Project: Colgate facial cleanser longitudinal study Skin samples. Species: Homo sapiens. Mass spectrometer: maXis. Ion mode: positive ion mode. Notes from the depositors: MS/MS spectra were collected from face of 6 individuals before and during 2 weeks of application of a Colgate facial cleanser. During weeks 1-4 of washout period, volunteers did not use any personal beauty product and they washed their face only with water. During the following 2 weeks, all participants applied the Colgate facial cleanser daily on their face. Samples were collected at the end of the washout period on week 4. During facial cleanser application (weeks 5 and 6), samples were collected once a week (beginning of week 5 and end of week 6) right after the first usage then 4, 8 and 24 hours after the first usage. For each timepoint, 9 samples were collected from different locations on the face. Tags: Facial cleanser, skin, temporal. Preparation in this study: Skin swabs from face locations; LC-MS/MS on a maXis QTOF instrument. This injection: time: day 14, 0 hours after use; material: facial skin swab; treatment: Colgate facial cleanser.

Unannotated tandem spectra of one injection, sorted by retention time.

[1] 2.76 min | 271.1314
95.0887: 263
125.0598: 135
132.1039: 150
168.1385: 102
172.1039: 128
189.0470: 100
193.1260: 88
195.1329: 121
207.1338: 106
210.2661: 60
211.0977: 55
212.2054: 122
217.0884: 75
229.2143: 110
233.0681: 157
233.2179: 102
249.1179: 241
251.0844: 115
253.0860: 139
254.0781: 91
255.2258: 75
271.1327: 999

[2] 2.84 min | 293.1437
121.0780: 106
139.1125: 98
151.1104: 113
160.0617: 173
163.0988: 100
177.1086: 111
188.1100: 236
191.0833: 115
207.0504: 323
218.0989: 192
231.0511: 110
233.0672: 146
259.1332: 115
271.1330: 211
275.0809: 96
275.1991: 135
277.0947: 181
278.1149: 92
285.1605: 140
291.1203: 100
291.1908: 171
293.1408: 999

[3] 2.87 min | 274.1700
89.0640: 744
93.0713: 683
110.1057: 459
121.0410: 795
123.0796: 479
132.1015: 816
133.0839: 979
134.0922: 591
143.1516: 194
144.1375: 652
153.0463: 408
177.1071: 652
229.9929: 469
232.0918: 999
241.1342: 469
256.1432: 612
257.2448: 265
259.1187: 520
271.0789: 500
272.1653: 571
274.1664: 734

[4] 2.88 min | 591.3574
103.0399: 82
109.0647: 75
133.0849: 301
175.1023: 89
177.1107: 257
178.1201: 93
187.1503: 72
211.1309: 62
221.1341: 147
247.1544: 82
265.1625: 100
283.1642: 88
285.1345: 78
309.1911: 166
327.2012: 113
333.1756: 65
353.2227: 74
459.2494: 72
475.2957: 68
485.2912: 82
547.3297: 92
591.3515: 999

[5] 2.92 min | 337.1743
87.0424: 473
156.0824: 622
159.0576: 421
166.0903: 666
174.0809: 377
177.0662: 955
197.1403: 657
221.1534: 386
233.0717: 719
239.2356: 561
242.1287: 438
264.1654: 412
265.1647: 473
272.2062: 753
277.1381: 508
294.2452: 771
305.2607: 386
311.1530: 403
311.1993: 429
317.1602: 465
335.1523: 999
335.2155: 412

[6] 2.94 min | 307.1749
89.0613: 432
90.0628: 218
127.0428: 270
133.0879: 999
135.0864: 210
139.0490: 248
151.0733: 150
175.0973: 120
177.1116: 616
179.1160: 184
183.1194: 255
193.0621: 199
207.1251: 293
215.1461: 83
217.1092: 267
243.1132: 98
267.0529: 195
270.1734: 169
287.1481: 146
289.1582: 259
290.0960: 207
305.1637: 188

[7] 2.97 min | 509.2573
86.0957: 84
153.0911: 71
165.0904: 88
166.0880: 90
181.0499: 361
185.1665: 82
199.0849: 74
201.1229: 86
205.0333: 80
252.0827: 65
267.1563: 336
272.1244: 97
309.1680: 69
310.1140: 86
343.0828: 78
348.1223: 78
353.1759: 73
384.0994: 88
405.1433: 77
450.2177: 71
507.2511: 80
509.2550: 999

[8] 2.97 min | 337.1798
89.0567: 585
101.0578: 630
102.0667: 846
119.0518: 702
126.0992: 558
131.0664: 756
133.0907: 846
139.0479: 450
139.1132: 639
158.1183: 387
170.0092: 495
173.0749: 999
195.1244: 486
235.0801: 603
248.0991: 423
254.1398: 639
261.1285: 405
277.0942: 576
283.1741: 468
297.1711: 468
314.8924: 468
335.1577: 864

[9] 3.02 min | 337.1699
89.0602: 999
103.0745: 340
108.0965: 293
113.0742: 466
133.0856: 822
161.0610: 403
167.0681: 361
177.1117: 450
182.0686: 324
191.0903: 361
197.1139: 303
199.0895: 298
251.0827: 382
276.1710: 319
279.2059: 293
291.1463: 335
293.2172: 382
297.0329: 282
297.1705: 602
319.1695: 460
319.2105: 314
335.1599: 377

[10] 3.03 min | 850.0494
175.9881: 34
187.1045: 36
227.9327: 34
266.1576: 49
319.9293: 125
325.1916: 38
337.9526: 47
451.9496: 57
452.9679: 39
543.9818: 61
551.2561: 36
675.9839: 83
676.9898: 33
808.0007: 999
809.0176: 108
850.0527: 262

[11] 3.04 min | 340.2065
86.0948: 180
89.0581: 401
95.0863: 140
125.0942: 133
133.0847: 999
151.0770: 155
151.0962: 278
175.0999: 233
177.1137: 518
183.1061: 135
195.1184: 178
199.0962: 173
200.1558: 180
221.0716: 160
221.1460: 135
243.1457: 278
279.1826: 135
283.1704: 346
293.0990: 245
321.1696: 178
338.1961: 278
340.2087: 233

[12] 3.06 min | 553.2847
86.1019: 399
104.0717: 350
145.0977: 399
167.0662: 448
190.1133: 276
193.0814: 276
194.0867: 271
201.0577: 315
205.0852: 325
209.1378: 399
212.1051: 280
221.1117: 325
229.0524: 384
235.0460: 409
246.0864: 350
281.1364: 276
330.1209: 256
349.1096: 280
435.1836: 320
481.1876: 305
535.2401: 305
553.2925: 999

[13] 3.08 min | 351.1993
121.0395: 210
133.0841: 999
143.1070: 224
151.0963: 217
166.0970: 224
171.1026: 181
173.0754: 235
177.1116: 384
211.0960: 203
221.1391: 323
232.1298: 252
249.1463: 260
253.1796: 245
255.1507: 217
263.0829: 231
310.0906: 185
310.1573: 185
317.2171: 188
333.0932: 185
333.1848: 267
347.1870: 181
349.1886: 430

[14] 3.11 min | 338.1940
87.0262: 135
107.0506: 391
121.0396: 383
156.0650: 368
164.1050: 361
167.0836: 436
189.1188: 143
237.1193: 398
241.1523: 195
249.1457: 338
279.1614: 639
309.8962: 210
313.1421: 263
314.2111: 286
319.2099: 308
321.2076: 308
329.1881: 443
333.1758: 165
336.2038: 316
338.1919: 999

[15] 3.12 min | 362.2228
89.0581: 275
102.0658: 83
109.1015: 72
124.0782: 73
129.1055: 75
133.0842: 999
163.0763: 253
164.1038: 86
175.1008: 128
177.1139: 483
203.1251: 74
221.1337: 77
230.1535: 69
232.1847: 72
265.1591: 102
266.1899: 69
267.2331: 69
270.1353: 84
283.1638: 157
299.2038: 71
309.1985: 105
326.2341: 129

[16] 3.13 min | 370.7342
89.0620: 496
133.0847: 999
163.0992: 198
166.0898: 202
175.0944: 253
177.1098: 415
186.1272: 195
199.0903: 195
201.1076: 209
210.1149: 220
211.1759: 261
212.1686: 279
221.1434: 305
247.1278: 195
253.1575: 224
259.1497: 231
265.1696: 261
268.1678: 220
283.1780: 382
291.1527: 272
351.2139: 235
362.2179: 301

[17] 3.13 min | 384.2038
86.0929: 165
89.0596: 767
111.0718: 208
123.0841: 143
133.0837: 677
134.0895: 143
173.0863: 143
175.0987: 139
177.1132: 999
195.1230: 148
235.0597: 146
255.0637: 139
265.1521: 129
266.1400: 172
271.0819: 143
281.1468: 148
303.1775: 165
350.2069: 143
369.7156: 172
373.7240: 172
381.6921: 172
382.2180: 561

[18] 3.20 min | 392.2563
86.0956: 218
89.0544: 153
113.1299: 105
124.0816: 145
133.0925: 141
150.0255: 143
175.0963: 111
177.1139: 999
188.9938: 124
191.0932: 107
195.1243: 118
199.1299: 166
221.1400: 317
223.1453: 124
227.1770: 143
228.1793: 105
235.0845: 107
235.1042: 113
236.1156: 170
274.1186: 164
325.1859: 134
329.0543: 126

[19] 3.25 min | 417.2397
89.0621: 348
102.0656: 246
133.0823: 999
155.1070: 265
161.0448: 220
177.1125: 484
187.1118: 269
189.0909: 216
209.1558: 272
227.1770: 269
232.1267: 265
233.0734: 715
265.1677: 261
269.1651: 216
276.1472: 367
289.0540: 246
331.2235: 216
336.1658: 242
377.0749: 216
393.1950: 220
415.2225: 337
415.2691: 227

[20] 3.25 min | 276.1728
95.0671: 102
162.1064: 211
174.0975: 69
189.1545: 104
201.1204: 138
203.1568: 116
204.1224: 122
216.2040: 238
232.1822: 751
233.0779: 130
233.1839: 360
254.9392: 32
257.0849: 110
257.2390: 43
258.1205: 77
259.1559: 144
276.1714: 999

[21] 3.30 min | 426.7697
87.0409: 278
107.0706: 255
109.0236: 259
110.0945: 229
133.0863: 999
173.1036: 275
175.0886: 431
177.1100: 500
206.1024: 229
211.1460: 332
226.1546: 869
234.1555: 259
286.1673: 309
287.1779: 248
309.1287: 248
310.2178: 416
325.2022: 229
345.1830: 297
365.1820: 278
370.2345: 244
409.2375: 259
426.7745: 511

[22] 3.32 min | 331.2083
149.0587: 114
159.0945: 45
172.0661: 87
181.1185: 34
193.8545: 15
206.0975: 50
214.1092: 51
216.1042: 133
218.1571: 12
227.2101: 45
265.0959: 42
272.1855: 59
283.1656: 35
297.1010: 38
297.1570: 40
309.8534: 39
313.2570: 40
314.1409: 37
315.0981: 34
315.1536: 47
329.1922: 24
331.2115: 999

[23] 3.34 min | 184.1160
143.0898: 131
159.9648: 103
161.0940: 117
165.0916: 89
178.9712: 98
184.1145: 999

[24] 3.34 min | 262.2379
101.0014: 35
171.1114: 79
175.1190: 127
178.1121: 69
181.1197: 112
183.0625: 71
197.0101: 60
200.2015: 184
203.1047: 75
205.0858: 81
209.1509: 68
227.1342: 85
229.0746: 82
243.1204: 56
245.1414: 47
259.1327: 85
262.2356: 999

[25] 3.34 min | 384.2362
94.0765: 141
115.0416: 110
132.1006: 106
185.1298: 93
201.1155: 120
240.1571: 99
253.1436: 132
268.2018: 110
284.9956: 110
299.1922: 97
309.0369: 95
309.2141: 83
323.1818: 99
325.2343: 135
336.2456: 112
341.2309: 95
346.1721: 89
356.1865: 83
364.2205: 97
382.1561: 93
382.2054: 188
384.2369: 999

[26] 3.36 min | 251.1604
146.1050: 95
177.1572: 78
234.2540: 27
245.1057: 95
249.1220: 60
251.1601: 999

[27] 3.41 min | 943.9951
159.0805: 126
200.1059: 145
201.1282: 157
207.0762: 173
280.1774: 138
281.1719: 124
288.0731: 145
289.0449: 150
292.1713: 145
296.0881: 126
303.2014: 119
305.0814: 161
316.1574: 126
341.1647: 192
378.2032: 164
387.1337: 166
418.2759: 152
461.0884: 136
495.3159: 122
761.2638: 147
852.2464: 122
944.0039: 999

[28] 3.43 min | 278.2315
107.0830: 165
164.0821: 70
217.0876: 59
219.2197: 57
223.1636: 135
230.2147: 120
232.1674: 68
233.1211: 64
237.2139: 83
259.1677: 92
261.2167: 47
262.0877: 99
263.0829: 47
264.1733: 111
278.2335: 999

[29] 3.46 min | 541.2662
122.1009: 258
133.0859: 999
155.1035: 200
155.9749: 200
157.1354: 206
173.1318: 182
177.1170: 458
179.1193: 191
221.1431: 229
235.1089: 266
239.1423: 209
265.0796: 188
281.1908: 229
287.1755: 278
293.1373: 182
313.1556: 495
327.2056: 229
349.1458: 226
376.1858: 345
397.2452: 180
517.0139: 180
538.2998: 287

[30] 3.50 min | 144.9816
121.9646: 687
131.9637: 297
144.9806: 999
